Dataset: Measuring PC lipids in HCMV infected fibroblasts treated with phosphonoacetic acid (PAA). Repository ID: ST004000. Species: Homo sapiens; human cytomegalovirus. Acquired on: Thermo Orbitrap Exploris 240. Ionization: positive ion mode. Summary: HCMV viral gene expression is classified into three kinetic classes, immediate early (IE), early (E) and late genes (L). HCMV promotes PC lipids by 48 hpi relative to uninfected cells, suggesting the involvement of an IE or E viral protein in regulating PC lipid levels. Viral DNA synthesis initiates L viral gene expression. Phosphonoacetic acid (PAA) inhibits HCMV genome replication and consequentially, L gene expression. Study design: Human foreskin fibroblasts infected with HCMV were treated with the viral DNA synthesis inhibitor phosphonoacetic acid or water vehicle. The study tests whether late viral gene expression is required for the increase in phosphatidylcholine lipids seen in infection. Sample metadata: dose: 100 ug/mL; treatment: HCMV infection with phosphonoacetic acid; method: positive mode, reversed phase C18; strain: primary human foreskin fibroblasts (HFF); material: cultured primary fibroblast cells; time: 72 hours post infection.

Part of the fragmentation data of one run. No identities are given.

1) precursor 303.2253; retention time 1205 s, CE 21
m/z 51.065   0.07, 88.112   0.14, 102.128   1.00, 104.132   0.06.

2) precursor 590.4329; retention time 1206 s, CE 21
m/z 102.128   1.00, 107.006   0.15, 134.864   0.15, 197.201   0.23, 253.139   0.17, 468.736   0.17, 497.157   0.16, 568.336   0.17, 590.433   0.29.

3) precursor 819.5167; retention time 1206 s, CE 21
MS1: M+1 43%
m/z 99.106   0.65, 109.971   0.61, 121.010   0.63, 156.175   1.00, 208.946   0.55, 295.284   0.59, 477.259   0.64, 528.017   0.71.

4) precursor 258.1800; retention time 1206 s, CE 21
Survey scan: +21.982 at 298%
m/z 55.951   0.03, 193.881   0.03, 196.006   0.07, 258.179   1.00.

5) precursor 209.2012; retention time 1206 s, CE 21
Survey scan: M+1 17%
m/z 149.023   0.04, 167.034   0.01, 209.201   1.00.

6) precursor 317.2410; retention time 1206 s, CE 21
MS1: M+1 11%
m/z 56.044   0.07, 96.070   0.10, 102.128   1.00, 110.843   0.08, 266.999   0.08.

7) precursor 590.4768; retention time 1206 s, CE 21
m/z 102.128   1.00, 123.972   0.13, 132.873   0.12, 135.019   0.13, 135.134   0.12, 330.845   0.19, 371.064   0.14, 527.109   0.14.

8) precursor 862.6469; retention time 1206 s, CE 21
m/z 108.944   0.15, 137.892   0.19, 140.144   0.25, 200.201   1.00, 200.963   0.15, 211.847   0.14, 247.793   0.14, 525.927   0.20, 607.660   0.15, 670.866   0.21, 733.780   0.16, 862.647   0.46.

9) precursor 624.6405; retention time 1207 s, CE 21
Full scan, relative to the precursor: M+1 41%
m/z 73.080   0.14, 88.112   1.00, 89.115   0.18, 163.213   0.16, 177.163   0.17, 207.217   0.15, 239.909   0.17, 255.269   0.20, 327.298   0.19, 346.127   0.19, 513.259   0.29, 578.821   0.17.

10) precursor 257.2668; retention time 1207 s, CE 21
m/z 82.030   0.01, 85.985   0.01, 134.013   0.01, 144.116   0.01, 195.013   0.03, 196.005   0.02, 257.267   1.00.

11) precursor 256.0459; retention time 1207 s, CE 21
m/z 125.107   0.09, 194.009   0.60, 256.046   1.00.

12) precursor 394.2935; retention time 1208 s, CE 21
m/z 87.021   0.34, 95.020   0.40, 100.057   0.33, 140.042   0.29, 149.024   0.35, 203.097   0.35, 209.117   1.00, 257.822   0.34, 272.299   0.34, 394.297   0.37.
